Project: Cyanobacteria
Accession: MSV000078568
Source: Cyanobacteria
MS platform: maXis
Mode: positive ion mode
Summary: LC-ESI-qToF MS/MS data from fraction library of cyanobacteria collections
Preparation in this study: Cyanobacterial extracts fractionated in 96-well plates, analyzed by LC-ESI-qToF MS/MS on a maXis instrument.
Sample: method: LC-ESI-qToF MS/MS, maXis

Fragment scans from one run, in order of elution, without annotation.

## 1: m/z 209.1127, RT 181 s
{115.028, 5}
{123.080, 5}
{123.123, 7}
{130.045, 5}
{133.105, 5}
{148.076, 5}
{149.098, 5}
{150.066, 5}
{162.094, 5}
{163.146, 5}
{164.107, 5}
{169.176, 5}
{170.027, 5}
{178.056, 5}
{180.069, 5}
{190.167, 6}
{191.103, 15}
{196.050, 5}
{204.901, 6}
{207.098, 14}
{207.175, 6}
{209.116, 100}

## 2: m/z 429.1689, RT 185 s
{101.061, 10}
{133.085, 10}
{139.108, 12}
{144.094, 11}
{147.045, 13}
{151.072, 10}
{156.069, 11}
{213.068, 10}
{222.127, 12}
{237.072, 10}
{247.127, 10}
{261.060, 13}
{267.291, 15}
{283.019, 10}
{284.086, 11}
{294.846, 11}
{309.091, 10}
{351.098, 10}
{391.059, 12}
{409.165, 21}
{411.386, 11}
{429.174, 100}

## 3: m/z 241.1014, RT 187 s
{121.977, 4}
{128.062, 5}
{133.108, 5}
{162.095, 4}
{162.973, 14}
{165.090, 8}
{166.007, 5}
{172.044, 5}
{178.048, 5}
{180.045, 4}
{180.986, 10}
{183.087, 5}
{193.124, 4}
{200.061, 5}
{201.237, 5}
{205.119, 6}
{210.108, 5}
{223.098, 5}
{239.084, 7}
{239.125, 17}
{239.157, 7}
{241.103, 100}

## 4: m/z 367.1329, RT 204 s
{126.087, 10}
{136.045, 11}
{141.068, 8}
{181.126, 8}
{195.097, 8}
{196.100, 10}
{215.140, 9}
{232.139, 9}
{241.082, 9}
{243.173, 8}
{254.907, 9}
{265.148, 8}
{275.201, 8}
{286.310, 8}
{314.098, 8}
{319.146, 19}
{321.161, 9}
{330.824, 8}
{347.175, 8}
{349.206, 12}
{365.195, 28}
{367.137, 100}

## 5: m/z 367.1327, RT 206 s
{95.019, 3}
{175.078, 3}
{191.101, 2}
{195.097, 3}
{197.051, 2}
{200.157, 2}
{205.084, 3}
{206.085, 2}
{209.112, 3}
{221.158, 2}
{234.130, 2}
{237.158, 2}
{281.133, 3}
{299.954, 2}
{319.151, 6}
{332.321, 3}
{349.197, 3}
{350.263, 3}
{364.854, 2}
{365.145, 2}
{365.193, 7}
{367.136, 100}

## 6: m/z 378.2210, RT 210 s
{98.125, 7}
{107.966, 10}
{111.081, 7}
{119.067, 8}
{125.061, 8}
{133.065, 7}
{177.084, 7}
{232.103, 8}
{244.067, 10}
{244.945, 7}
{252.197, 7}
{259.282, 8}
{276.219, 11}
{280.073, 7}
{281.180, 7}
{301.099, 9}
{309.165, 8}
{319.174, 9}
{333.134, 9}
{354.205, 7}
{361.248, 9}
{378.226, 100}

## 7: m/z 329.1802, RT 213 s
{107.969, 8}
{154.170, 7}
{164.115, 6}
{164.972, 8}
{169.042, 6}
{173.134, 6}
{198.900, 7}
{203.116, 6}
{206.122, 6}
{225.079, 8}
{227.123, 6}
{229.129, 100}
{230.133, 40}
{231.143, 6}
{233.129, 7}
{248.933, 7}
{268.138, 6}
{271.119, 7}
{273.119, 17}
{308.934, 6}
{309.221, 7}
{329.182, 88}

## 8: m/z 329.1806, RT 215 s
{164.962, 2}
{177.050, 3}
{183.008, 2}
{193.121, 2}
{197.079, 2}
{229.130, 77}
{230.137, 14}
{258.984, 3}
{264.028, 3}
{269.091, 3}
{273.119, 20}
{274.125, 7}
{275.158, 2}
{291.119, 2}
{294.211, 4}
{310.206, 3}
{311.097, 3}
{311.226, 6}
{327.148, 4}
{329.185, 100}

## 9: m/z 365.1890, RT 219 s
{146.072, 8}
{149.054, 12}
{157.053, 9}
{165.052, 15}
{195.098, 9}
{205.082, 22}
{207.099, 71}
{245.118, 13}
{246.117, 11}
{261.145, 9}
{274.156, 9}
{286.320, 8}
{297.110, 9}
{315.183, 9}
{317.139, 24}
{318.144, 9}
{319.149, 31}
{331.190, 11}
{332.663, 10}
{363.176, 9}
{363.283, 14}
{365.192, 100}

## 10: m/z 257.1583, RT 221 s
{119.091, 10}
{121.103, 7}
{123.968, 7}
{128.989, 8}
{139.080, 7}
{144.056, 7}
{158.157, 7}
{158.904, 9}
{178.944, 13}
{180.135, 12}
{181.016, 7}
{189.062, 7}
{189.109, 8}
{195.138, 11}
{195.170, 7}
{214.953, 8}
{224.053, 8}
{237.139, 7}
{252.133, 8}
{255.136, 20}
{255.219, 7}
{257.161, 100}

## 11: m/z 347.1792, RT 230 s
{161.056, 7}
{162.946, 6}
{173.087, 6}
{179.109, 6}
{189.087, 6}
{193.082, 6}
{207.101, 8}
{215.102, 6}
{222.142, 7}
{251.124, 18}
{251.186, 6}
{260.139, 12}
{263.123, 9}
{285.105, 6}
{301.131, 7}
{303.157, 9}
{305.084, 7}
{317.781, 6}
{330.178, 7}
{336.101, 6}
{345.169, 11}
{347.183, 100}

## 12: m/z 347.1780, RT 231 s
{135.051, 43}
{135.080, 49}
{137.069, 45}
{143.059, 41}
{147.045, 43}
{151.035, 42}
{165.050, 47}
{205.120, 42}
{206.122, 50}
{207.103, 55}
{213.093, 45}
{221.148, 60}
{233.117, 44}
{247.128, 63}
{260.137, 61}
{287.142, 50}
{291.170, 53}
{293.204, 42}
{301.143, 100}
{303.190, 67}
{311.170, 60}
{345.203, 66}

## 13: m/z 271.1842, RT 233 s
{129.070, 7}
{151.069, 7}
{159.115, 7}
{160.991, 7}
{164.063, 7}
{181.115, 7}
{195.106, 7}
{197.085, 8}
{201.197, 7}
{212.939, 8}
{213.093, 8}
{213.942, 7}
{214.982, 8}
{217.191, 7}
{224.205, 7}
{239.065, 7}
{251.199, 7}
{252.212, 9}
{253.219, 7}
{266.163, 7}
{269.142, 11}
{271.187, 100}

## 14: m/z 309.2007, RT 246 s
{99.072, 7}
{111.986, 7}
{119.085, 7}
{139.057, 9}
{182.102, 7}
{183.113, 7}
{206.162, 7}
{214.985, 8}
{233.155, 9}
{235.167, 10}
{261.118, 9}
{262.036, 7}
{264.966, 7}
{265.173, 7}
{266.092, 7}
{269.812, 8}
{271.131, 7}
{275.198, 10}
{291.192, 8}
{293.211, 16}
{307.188, 24}
{309.204, 100}

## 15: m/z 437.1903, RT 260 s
{132.998, 8}
{153.090, 10}
{183.087, 7}
{193.132, 11}
{201.039, 7}
{201.124, 8}
{211.070, 9}
{213.041, 8}
{229.081, 8}
{246.880, 9}
{253.007, 9}
{288.960, 8}
{303.162, 8}
{305.150, 8}
{320.936, 8}
{353.651, 7}
{363.233, 9}
{370.078, 8}
{373.155, 10}
{379.174, 8}
{400.766, 11}
{437.194, 100}

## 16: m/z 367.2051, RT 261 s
{121.104, 8}
{164.076, 9}
{190.092, 8}
{195.096, 8}
{205.119, 10}
{207.098, 100}
{207.132, 8}
{208.103, 18}
{218.210, 7}
{221.116, 22}
{230.051, 7}
{267.119, 7}
{279.115, 10}
{287.154, 8}
{291.190, 6}
{292.193, 9}
{303.144, 6}
{318.219, 8}
{333.205, 50}
{334.208, 11}
{349.208, 8}
{367.208, 99}

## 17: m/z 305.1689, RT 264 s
{113.059, 7}
{129.075, 7}
{133.062, 16}
{177.098, 14}
{178.095, 12}
{179.108, 7}
{204.111, 9}
{215.102, 10}
{217.117, 15}
{218.129, 100}
{219.133, 23}
{229.079, 10}
{247.167, 10}
{250.114, 7}
{259.100, 7}
{259.131, 28}
{260.123, 8}
{262.133, 7}
{263.126, 7}
{263.170, 7}
{285.189, 9}
{305.168, 37}

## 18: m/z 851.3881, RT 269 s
{233.010, 8}
{283.350, 9}
{357.198, 5}
{437.194, 100}
{438.192, 32}
{438.849, 8}
{439.206, 11}
{440.168, 7}
{538.128, 8}
{538.802, 7}
{600.859, 7}
{617.518, 9}
{666.401, 7}
{667.306, 8}
{692.602, 8}
{717.243, 7}
{746.969, 7}
{767.960, 9}
{808.821, 7}
{814.963, 8}
{831.003, 7}
{851.390, 6}

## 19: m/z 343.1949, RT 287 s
{55.054, 6}
{121.060, 6}
{131.089, 8}
{157.045, 6}
{165.134, 7}
{174.028, 6}
{206.048, 8}
{249.159, 7}
{259.084, 7}
{263.123, 12}
{264.148, 7}
{276.163, 7}
{285.105, 8}
{299.168, 7}
{302.164, 7}
{306.201, 7}
{322.233, 9}
{323.241, 10}
{324.238, 9}
{326.095, 8}
{341.211, 9}
{343.199, 100}

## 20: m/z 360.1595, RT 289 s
{91.053, 11}
{124.086, 12}
{137.078, 22}
{139.022, 11}
{155.111, 10}
{159.112, 12}
{188.046, 15}
{194.984, 12}
{196.112, 96}
{209.145, 10}
{211.020, 10}
{259.090, 12}
{260.074, 38}
{279.204, 10}
{305.192, 12}
{320.298, 10}
{341.178, 11}
{341.215, 12}
{344.217, 76}
{345.230, 13}
{358.214, 15}
{360.163, 100}

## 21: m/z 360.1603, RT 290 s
{139.071, 8}
{196.110, 94}
{210.139, 9}
{215.143, 9}
{244.935, 9}
{249.240, 12}
{256.170, 9}
{260.075, 32}
{261.074, 12}
{262.887, 9}
{283.293, 9}
{284.937, 8}
{288.912, 9}
{298.181, 8}
{305.039, 9}
{321.182, 8}
{327.019, 10}
{328.261, 9}
{344.217, 41}
{358.211, 10}
{358.382, 8}
{360.165, 100}

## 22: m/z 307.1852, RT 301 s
{93.035, 6}
{107.048, 20}
{120.885, 5}
{161.091, 7}
{191.108, 7}
{206.127, 100}
{207.096, 40}
{207.129, 18}
{208.099, 6}
{219.097, 6}
{220.142, 47}
{221.115, 48}
{221.144, 9}
{223.126, 7}
{233.158, 7}
{247.130, 17}
{261.145, 12}
{262.151, 6}
{289.177, 10}
{305.162, 10}
{305.205, 7}
{307.188, 32}

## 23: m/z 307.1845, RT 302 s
{107.045, 9}
{147.078, 9}
{165.093, 5}
{178.096, 7}
{179.066, 5}
{205.118, 6}
{206.128, 100}
{207.098, 51}
{207.130, 17}
{208.104, 9}
{219.129, 5}
{220.143, 28}
{221.114, 26}
{238.118, 13}
{247.129, 15}
{248.139, 8}
{259.130, 4}
{261.142, 16}
{289.174, 5}
{305.160, 10}
{305.245, 7}
{307.187, 32}

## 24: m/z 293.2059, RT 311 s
{109.103, 8}
{135.080, 11}
{137.097, 9}
{141.092, 7}
{155.100, 8}
{173.133, 11}
{175.113, 12}
{177.123, 9}
{183.109, 9}
{193.082, 13}
{193.126, 16}
{195.134, 12}
{207.100, 12}
{213.164, 8}
{233.147, 10}
{255.178, 22}
{256.180, 14}
{273.183, 34}
{277.216, 13}
{291.193, 36}
{291.229, 10}
{293.208, 100}

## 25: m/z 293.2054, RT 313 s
{118.969, 17}
{135.082, 30}
{145.100, 34}
{147.118, 19}
{157.100, 38}
{159.115, 22}
{171.113, 23}
{179.068, 22}
{193.085, 100}
{195.134, 19}
{201.125, 20}
{209.132, 25}
{211.148, 18}
{237.163, 33}
{255.172, 58}
{256.173, 26}
{273.185, 47}
{274.183, 24}
{275.197, 20}
{277.217, 39}
{290.183, 18}
{291.193, 47}

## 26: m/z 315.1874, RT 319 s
{121.067, 5}
{133.097, 5}
{135.060, 5}
{159.114, 10}
{175.146, 6}
{179.140, 6}
{180.192, 6}
{185.093, 6}
{191.139, 6}
{233.049, 5}
{235.107, 7}
{253.108, 11}
{266.228, 6}
{271.126, 7}
{271.702, 6}
{275.974, 5}
{277.212, 5}
{295.232, 5}
{299.164, 6}
{299.224, 5}
{313.175, 7}
{315.188, 100}

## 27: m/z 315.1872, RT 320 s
{105.068, 8}
{122.100, 6}
{137.132, 7}
{143.149, 6}
{149.089, 7}
{155.086, 7}
{175.072, 6}
{179.087, 9}
{188.075, 7}
{190.156, 6}
{198.100, 7}
{215.155, 9}
{235.091, 7}
{236.107, 7}
{266.089, 6}
{275.155, 7}
{280.916, 7}
{291.180, 6}
{299.197, 6}
{310.184, 6}
{313.190, 8}
{315.191, 100}

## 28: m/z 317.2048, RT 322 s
{139.111, 5}
{147.122, 5}
{165.131, 6}
{172.083, 6}
{172.112, 5}
{180.115, 5}
{215.108, 6}
{215.926, 6}
{239.222, 7}
{253.111, 7}
{253.194, 7}
{255.969, 7}
{257.050, 6}
{258.760, 6}
{275.155, 5}
{279.229, 7}
{294.108, 6}
{296.177, 6}
{300.200, 10}
{314.177, 7}
{315.191, 51}
{317.208, 100}

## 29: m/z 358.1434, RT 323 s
{105.070, 4}
{122.067, 9}
{123.066, 4}
{131.086, 5}
{154.061, 5}
{186.032, 33}
{196.112, 5}
{214.131, 4}
{217.159, 4}
{241.038, 5}
{243.072, 10}
{244.081, 11}
{256.182, 4}
{260.067, 6}
{261.102, 5}
{267.086, 6}
{285.144, 6}
{294.207, 7}
{297.191, 6}
{323.000, 5}
{328.131, 7}
{358.147, 100}

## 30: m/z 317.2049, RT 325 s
{46.971, 5}
{122.096, 4}
{143.085, 5}
{149.130, 5}
{155.087, 5}
{165.110, 4}
{173.129, 4}
{193.034, 5}
{205.026, 6}
{221.081, 4}
{223.106, 5}
{232.898, 5}
{240.986, 5}
{251.186, 4}
{258.062, 4}
{275.059, 6}
{297.178, 4}
{299.201, 7}
{300.201, 5}
{315.151, 4}
{315.193, 12}
{317.207, 100}

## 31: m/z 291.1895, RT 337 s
{97.081, 5}
{109.101, 5}
{121.069, 7}
{121.097, 6}
{126.087, 6}
{139.080, 5}
{142.120, 5}
{172.111, 5}
{174.044, 5}
{191.128, 5}
{195.134, 5}
{233.092, 9}
{239.139, 6}
{243.977, 5}
{247.124, 5}
{251.073, 5}
{253.022, 5}
{253.139, 6}
{281.694, 5}
{289.151, 9}
{289.175, 9}
{291.192, 100}

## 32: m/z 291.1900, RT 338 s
{107.083, 11}
{109.061, 9}
{114.154, 10}
{131.088, 8}
{137.094, 9}
{156.138, 8}
{189.130, 9}
{205.078, 8}
{207.118, 9}
{215.082, 9}
{219.035, 9}
{230.154, 9}
{232.148, 9}
{233.092, 8}
{245.115, 11}
{245.178, 12}
{247.165, 9}
{275.200, 21}
{289.150, 18}
{289.186, 9}
{289.217, 9}
{291.194, 100}

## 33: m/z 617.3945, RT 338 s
{145.022, 14}
{145.099, 7}
{159.042, 12}
{186.064, 8}
{211.066, 7}
{216.101, 7}
{235.133, 7}
{244.142, 7}
{246.169, 8}
{285.139, 7}
{297.126, 8}
{309.204, 14}
{313.183, 9}
{329.161, 10}
{331.184, 100}
{332.188, 34}
{333.202, 32}
{369.192, 7}
{501.985, 7}
{613.307, 8}
{614.303, 7}
{617.400, 8}

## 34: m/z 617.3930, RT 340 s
{217.081, 6}
{246.160, 5}
{257.112, 3}
{309.204, 7}
{313.174, 7}
{331.185, 100}
{332.187, 18}
{333.204, 18}
{334.206, 4}

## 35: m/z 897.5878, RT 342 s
{203.075, 9}
{211.061, 43}
{229.074, 53}
{239.094, 23}
{247.084, 26}
{307.158, 61}
{308.158, 10}
{323.155, 9}
{325.167, 54}
{326.170, 11}
{329.163, 9}
{331.184, 34}
{343.178, 34}
{344.190, 14}
{383.175, 18}
{479.268, 24}
{480.273, 9}
{575.376, 10}
{611.384, 100}
{612.387, 30}
{613.390, 11}
{617.394, 24}

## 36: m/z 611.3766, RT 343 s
{127.011, 13}
{171.011, 11}
{181.085, 11}
{211.064, 51}
{212.066, 14}
{227.060, 11}
{229.074, 86}
{230.075, 15}
{247.083, 29}
{261.096, 12}
{299.206, 11}
{299.274, 11}
{307.159, 46}
{308.162, 11}
{325.168, 100}
{326.172, 34}
{343.177, 49}
{344.174, 31}
{371.169, 15}
{383.180, 16}
{479.267, 14}
{480.264, 14}

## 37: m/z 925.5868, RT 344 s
{187.070, 20}
{188.077, 10}
{203.066, 9}
{211.064, 12}
{217.079, 23}
{268.139, 10}
{307.153, 9}
{313.175, 39}
{314.178, 14}
{325.167, 13}
{331.184, 65}
{332.180, 11}
{337.173, 12}
{353.165, 40}
{354.170, 9}
{355.182, 43}
{357.149, 10}
{617.394, 10}
{639.379, 100}
{640.383, 55}
{641.393, 41}
{922.003, 20}

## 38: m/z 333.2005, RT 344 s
{133.060, 4}
{151.080, 3}
{166.096, 4}
{167.093, 5}
{205.120, 12}
{206.128, 4}
{207.098, 32}
{245.150, 6}
{246.158, 100}
{246.202, 4}
{247.162, 10}
{248.166, 4}
{263.160, 3}
{278.146, 10}
{285.142, 4}
{287.160, 12}
{290.155, 5}
{310.198, 4}
{313.172, 10}
{315.191, 4}
{331.182, 4}
{333.202, 28}

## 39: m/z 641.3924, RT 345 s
{145.021, 9}
{207.094, 10}
{209.115, 9}
{227.097, 9}
{229.078, 16}
{231.027, 11}
{246.157, 8}
{268.137, 16}
{309.212, 9}
{313.180, 18}
{314.192, 7}
{331.188, 40}
{332.190, 8}
{333.201, 33}
{335.164, 7}
{337.170, 23}
{338.178, 8}
{355.122, 9}
{355.184, 100}
{356.184, 21}
{357.187, 8}
{467.276, 8}

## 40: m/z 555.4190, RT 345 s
{97.101, 11}
{123.118, 10}
{133.098, 12}
{139.111, 11}
{141.090, 9}
{153.092, 9}
{155.106, 13}
{161.135, 8}
{177.130, 10}
{205.193, 9}
{217.192, 11}
{235.207, 11}
{251.200, 61}
{252.203, 16}
{267.197, 10}
{269.211, 33}
{289.154, 24}
{291.192, 100}
{315.217, 10}
{367.320, 8}
{441.319, 12}
{555.423, 62}

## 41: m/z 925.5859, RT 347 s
{188.080, 12}
{217.079, 23}
{229.080, 24}
{313.173, 61}
{325.167, 14}
{331.185, 88}
{332.185, 14}
{337.176, 22}
{343.178, 14}
{349.168, 13}
{353.167, 32}
{355.186, 52}
{356.187, 25}
{357.145, 12}
{617.399, 18}
{618.394, 11}
{635.381, 12}
{639.381, 100}
{640.386, 30}
{641.397, 45}
{642.398, 22}
{922.012, 24}

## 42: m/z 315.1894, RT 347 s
{109.115, 4}
{111.088, 4}
{117.077, 4}
{123.119, 4}
{137.094, 5}
{153.131, 3}
{155.104, 4}
{190.875, 4}
{211.063, 12}
{221.155, 5}
{229.076, 10}
{231.036, 4}
{247.082, 7}
{251.203, 4}
{281.189, 6}
{291.132, 7}
{295.147, 3}
{299.200, 8}
{307.158, 4}
{313.174, 42}
{313.233, 10}
{315.194, 100}

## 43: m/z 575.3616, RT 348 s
{207.098, 9}
{289.154, 49}
{290.155, 8}
{291.193, 100}
{292.196, 18}
{307.163, 4}
{309.203, 34}
{310.206, 4}

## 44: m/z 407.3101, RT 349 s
{95.084, 9}
{96.088, 10}
{109.104, 26}
{185.132, 9}
{205.195, 13}
{207.097, 51}
{217.193, 11}
{219.168, 10}
{275.198, 12}
{275.243, 9}
{291.232, 11}
{309.202, 100}
{309.239, 14}
{310.209, 18}
{331.252, 11}
{333.200, 11}
{369.280, 10}
{371.293, 13}
{387.291, 10}
{389.305, 42}
{405.298, 21}
{407.313, 55}

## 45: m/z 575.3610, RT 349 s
{207.099, 15}
{251.201, 3}
{275.200, 8}
{289.153, 45}
{290.155, 3}
{291.192, 100}
{292.197, 15}
{293.205, 4}
{307.167, 3}
{309.203, 33}
{310.205, 6}

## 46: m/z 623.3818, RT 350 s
{133.065, 5}
{206.125, 9}
{207.099, 67}
{207.131, 6}
{208.102, 46}
{209.105, 5}
{247.129, 8}
{248.133, 6}
{287.164, 26}
{288.166, 9}
{309.203, 83}
{310.206, 70}
{311.209, 14}
{313.175, 14}
{315.192, 35}
{316.196, 15}
{317.203, 6}
{333.203, 100}
{334.206, 92}
{335.210, 20}
{337.179, 8}
{341.208, 7}

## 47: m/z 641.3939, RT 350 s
{103.981, 5}
{133.060, 4}
{173.091, 6}
{206.125, 8}
{207.098, 26}
{208.107, 6}
{229.079, 34}
{247.128, 16}
{287.160, 8}
{309.143, 6}
{313.171, 9}
{314.172, 5}
{315.193, 13}
{331.186, 40}
{332.191, 7}
{333.203, 100}
{334.207, 15}
{337.176, 22}
{338.178, 6}
{355.186, 35}
{356.188, 13}
{357.200, 16}

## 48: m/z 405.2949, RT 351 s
{107.085, 16}
{127.115, 13}
{139.111, 12}
{161.131, 16}
{181.129, 15}
{197.045, 12}
{199.060, 11}
{208.103, 12}
{229.162, 11}
{229.192, 11}
{235.203, 15}
{248.167, 13}
{275.202, 21}
{309.202, 100}
{310.201, 12}
{353.296, 11}
{359.286, 11}
{371.292, 12}
{388.187, 13}
{389.302, 17}
{403.310, 11}
{405.299, 30}

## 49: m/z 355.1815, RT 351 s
{108.093, 12}
{131.082, 15}
{135.114, 11}
{136.122, 11}
{149.057, 18}
{153.134, 13}
{187.056, 12}
{190.097, 10}
{194.778, 10}
{219.041, 11}
{229.120, 75}
{239.137, 10}
{261.089, 12}
{270.159, 100}
{271.164, 14}
{287.158, 13}
{311.162, 26}
{313.323, 12}
{339.187, 13}
{343.166, 10}
{353.259, 15}
{355.179, 15}

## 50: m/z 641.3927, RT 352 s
{206.127, 5}
{207.100, 9}
{217.084, 5}
{229.079, 17}
{247.130, 15}
{257.109, 3}
{287.161, 5}
{312.161, 3}
{313.175, 8}
{315.191, 16}
{316.195, 4}
{331.185, 45}
{332.185, 6}
{333.202, 100}
{334.206, 21}
{335.214, 4}
{337.174, 15}
{338.179, 4}
{339.190, 4}
{355.185, 42}
{356.188, 12}
{357.202, 21}

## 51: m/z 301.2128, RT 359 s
{91.065, 11}
{119.081, 12}
{121.104, 13}
{124.126, 12}
{131.085, 12}
{132.090, 10}
{143.082, 9}
{147.115, 21}
{159.118, 12}
{173.129, 10}
{185.133, 16}
{187.147, 10}
{195.116, 10}
{201.163, 10}
{207.136, 12}
{237.167, 12}
{253.111, 9}
{258.271, 17}
{281.191, 10}
{283.203, 19}
{299.203, 34}
{301.216, 100}

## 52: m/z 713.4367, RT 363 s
{158.978, 10}
{227.106, 8}
{231.094, 7}
{329.139, 7}
{336.247, 8}
{339.188, 8}
{347.169, 8}
{349.166, 10}
{379.185, 13}
{387.948, 8}
{422.207, 8}
{431.025, 8}
{431.054, 8}
{442.125, 8}
{473.226, 7}
{562.212, 8}
{583.285, 9}
{683.008, 8}
{709.328, 7}
{710.347, 9}
{711.174, 8}
{713.442, 100}

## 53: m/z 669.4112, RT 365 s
{168.042, 6}
{206.115, 7}
{273.043, 5}
{281.173, 5}
{311.115, 6}
{325.172, 6}
{333.171, 5}
{333.204, 15}
{336.253, 13}
{337.165, 8}
{339.189, 5}
{357.199, 23}
{358.210, 7}
{361.192, 7}
{367.155, 5}
{373.294, 6}
{379.190, 13}
{380.186, 7}
{386.965, 5}
{387.255, 5}
{407.182, 14}
{669.419, 100}

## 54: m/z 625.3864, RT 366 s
{230.091, 8}
{265.197, 8}
{269.990, 7}
{273.000, 7}
{291.192, 9}
{292.205, 7}
{313.176, 11}
{315.271, 7}
{324.204, 7}
{336.193, 7}
{336.246, 10}
{337.258, 9}
{339.190, 9}
{341.205, 25}
{342.208, 10}
{343.185, 7}
{358.025, 7}
{358.195, 7}
{367.178, 7}
{417.172, 8}
{623.316, 10}
{625.390, 100}

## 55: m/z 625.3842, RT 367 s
{163.109, 9}
{183.041, 10}
{205.055, 7}
{235.130, 8}
{243.288, 7}
{268.135, 7}
{287.139, 7}
{315.197, 18}
{331.182, 8}
{334.222, 8}
{337.172, 9}
{341.200, 11}
{358.202, 7}
{360.262, 7}
{371.167, 7}
{373.186, 7}
{405.197, 7}
{411.209, 7}
{489.815, 7}
{492.744, 8}
{498.247, 7}
{625.391, 100}

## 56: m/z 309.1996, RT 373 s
{149.093, 22}
{151.057, 4}
{166.095, 8}
{179.065, 5}
{191.139, 18}
{207.099, 100}
{208.104, 6}
{214.172, 4}
{221.112, 6}
{233.181, 4}
{235.132, 8}
{249.049, 4}
{249.182, 7}
{250.216, 6}
{268.225, 4}
{289.103, 4}
{289.214, 5}
{291.193, 12}
{307.157, 8}
{307.223, 7}
{307.256, 4}
{309.202, 67}

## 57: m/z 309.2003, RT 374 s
{111.078, 7}
{149.092, 35}
{153.126, 5}
{155.071, 5}
{163.149, 5}
{166.096, 11}
{167.102, 11}
{168.149, 5}
{179.070, 6}
{206.085, 6}
{207.098, 100}
{208.101, 13}
{209.107, 7}
{217.162, 7}
{221.114, 5}
{233.181, 9}
{235.126, 7}
{289.221, 7}
{289.701, 6}
{291.194, 16}
{307.219, 5}
{309.202, 65}

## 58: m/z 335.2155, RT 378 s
{51.047, 7}
{91.954, 6}
{133.097, 6}
{135.077, 23}
{137.132, 6}
{148.119, 6}
{161.023, 7}
{203.113, 6}
{205.116, 9}
{206.127, 100}
{207.128, 13}
{208.133, 6}
{223.132, 8}
{234.156, 10}
{235.136, 6}
{235.172, 7}
{247.128, 13}
{294.253, 11}
{297.160, 6}
{307.135, 6}
{333.207, 8}
{335.217, 41}

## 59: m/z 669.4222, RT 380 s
{135.078, 11}
{151.033, 10}
{187.073, 7}
{206.128, 17}
{227.100, 11}
{228.110, 21}
{245.117, 9}
{257.123, 7}
{335.218, 46}
{336.218, 14}
{339.193, 10}
{347.686, 7}
{356.252, 10}
{357.200, 100}
{358.201, 22}
{359.208, 8}
{359.238, 8}
{364.291, 9}
{399.149, 8}
{456.324, 9}
{667.339, 8}
{669.422, 9}

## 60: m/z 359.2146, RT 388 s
{116.992, 8}
{135.078, 9}
{151.036, 7}
{169.162, 10}
{170.168, 9}
{189.088, 56}
{191.070, 12}
{193.083, 8}
{229.079, 59}
{230.127, 100}
{231.130, 10}
{232.138, 8}
{233.113, 13}
{247.133, 10}
{253.130, 7}
{262.107, 7}
{265.247, 9}
{271.132, 37}
{339.192, 9}
{340.190, 8}
{357.202, 24}
{359.217, 35}
